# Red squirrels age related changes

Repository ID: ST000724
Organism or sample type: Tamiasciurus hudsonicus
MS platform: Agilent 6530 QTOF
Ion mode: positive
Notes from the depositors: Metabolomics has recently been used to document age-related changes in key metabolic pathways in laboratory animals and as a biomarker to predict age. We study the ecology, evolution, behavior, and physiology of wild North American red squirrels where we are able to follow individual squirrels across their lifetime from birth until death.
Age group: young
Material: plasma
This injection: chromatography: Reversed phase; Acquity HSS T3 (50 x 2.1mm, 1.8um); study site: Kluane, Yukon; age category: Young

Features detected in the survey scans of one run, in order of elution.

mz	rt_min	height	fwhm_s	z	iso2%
689.527	25.86	2.7e3	10	1	-
804.578	25.86	2.4e3	10	-	-
886.590	25.86	2.3e3	12	-	-
885.575	25.87	3.5e3	4	-	-
906.574	25.87	2.3e3	5	-	-
964.531	25.87	2.1e3	10	1	-
802.593	25.88	4.8e3	12	-	-
884.605	25.88	3.2e3	5	-	-
806.581	25.88	2.8e3	13	-	-
880.546	25.88	2.1e3	13	-	-
820.618	25.89	1.1e4	8	1	-
798.630	25.89	7.5e3	10	-	-
842.601	25.89	5.9e3	9	1	-
813.631	25.89	5.1e3	3	-	-
185.109	25.89	2.5e3	11	-	-
170.985	25.89	2.1e3	15	-	-
782.588	25.90	6.5e3	10	-	-
840.614	25.90	2.2e3	5	-	-
831.692	25.90	4.0e3	3	-	-
826.631	25.91	8.7e3	11	1	-
760.612	25.91	6.0e3	9	-	-
801.580	25.91	2.8e3	5	-	-
778.574	25.92	8.4e3	6	1	-
800.589	25.92	4.7e3	5	-	-
832.612	25.92	4.6e3	3	-	-
910.553	25.92	3.0e3	47	1	-
645.310	25.92	2.9e3	6	1	-
144.067	25.92	2.2e3	4	-	-
848.618	25.93	8.0e3	12	1	-
406.301	25.93	5.5e3	8	2	-
813.623	25.94	4.5e3	9	-	-
872.601	25.94	3.1e3	5	1	-
575.505	25.95	2.6e3	5	-	-
824.101	25.95	2.5e3	13	-	-
610.542	25.95	2.4e3	5	1	-
776.582	25.96	5.4e3	9	-	-
144.971	25.96	2.5e3	8	-	-
888.567	25.96	2.5e3	21	-	-
898.584	25.98	3.0e3	9	1	-
905.598	25.98	2.8e3	14	-	-
834.103	25.98	2.6e3	8	1	-
619.295	26.00	1.2e4	19	1	17
916.559	26.00	3.1e3	17	1	-
906.555	26.00	2.9e3	13	-	-
365.198	26.00	2.5e3	7	-	-
907.543	26.00	2.4e3	19	-	-
896.573	26.00	4.7e3	16	1	-
955.555	26.00	3.2e3	14	1	52
849.110	26.01	2.5e3	6	-	-
904.596	26.02	4.2e3	14	-	-
438.793	26.03	5.1e3	6	2	-
776.605	26.03	4.7e3	4	-	-
188.979	26.03	2.9e3	177	-	-
918.563	26.04	3.9e3	10	1	50
205.988	26.04	3.6e3	222	-	-
201.010	26.05	2.1e3	9	-	-
909.548	26.06	4.1e3	37	-	-
419.308	26.06	3.1e3	6	2	-
821.638	26.07	9.9e3	17	-	-
799.660	26.08	1.3e4	18	1	15
897.574	26.08	2.5e3	7	-	-
936.541	26.08	2.3e3	19	1	-
905.590	26.08	2.2e3	8	-	-
894.573	26.09	9.1e3	15	1	-
908.535	26.09	2.3e3	17	-	-
144.065	26.09	2.2e3	11	-	-
825.620	26.10	4.5e3	7	-	-
990.544	26.10	2.8e3	15	1	40
534.392	26.10	2.4e3	8	-	-
804.607	26.10	2.4e3	13	-	-
822.636	26.10	9.8e3	10	1	-
802.631	26.10	8.0e3	5	-	-
647.325	26.10	7.5e3	9	1	16
844.620	26.11	6.1e3	7	1	-
758.576	26.11	2.6e3	13	-	-
187.984	26.11	2.2e3	59	-	-
887.606	26.13	2.6e3	4	-	-
806.644	26.14	1.2e4	6	1	-
784.623	26.14	2.3e3	3	-	-
648.590	26.15	3.0e3	10	1	-
780.586	26.15	8.4e3	13	1	-
139.982	26.15	2.8e3	38	-	-
820.620	26.16	1.3e4	11	-	-
864.651	26.16	4.4e3	7	1	-
143.029	26.16	4.2e3	6	-	-
603.516	26.16	4.0e3	4	1	-
833.612	26.16	2.6e3	4	-	-
864.642	26.17	4.4e3	10	1	-
848.650	26.17	2.7e3	14	-	-
418.798	26.17	2.4e3	12	-	-
761.601	26.18	3.0e3	8	-	-
594.583	26.19	1.0e4	5	1	10
397.773	26.19	2.6e3	9	2	-
639.631	26.19	2.3e3	5	-	-
576.573	26.20	6.6e3	5	1	-
675.455	26.20	2.1e3	5	-	-
756.591	26.20	1.3e4	9	1	27
778.574	26.20	5.9e3	10	1	-
329.243	26.20	5.8e3	5	2	-
699.477	26.20	2.6e3	7	1	-
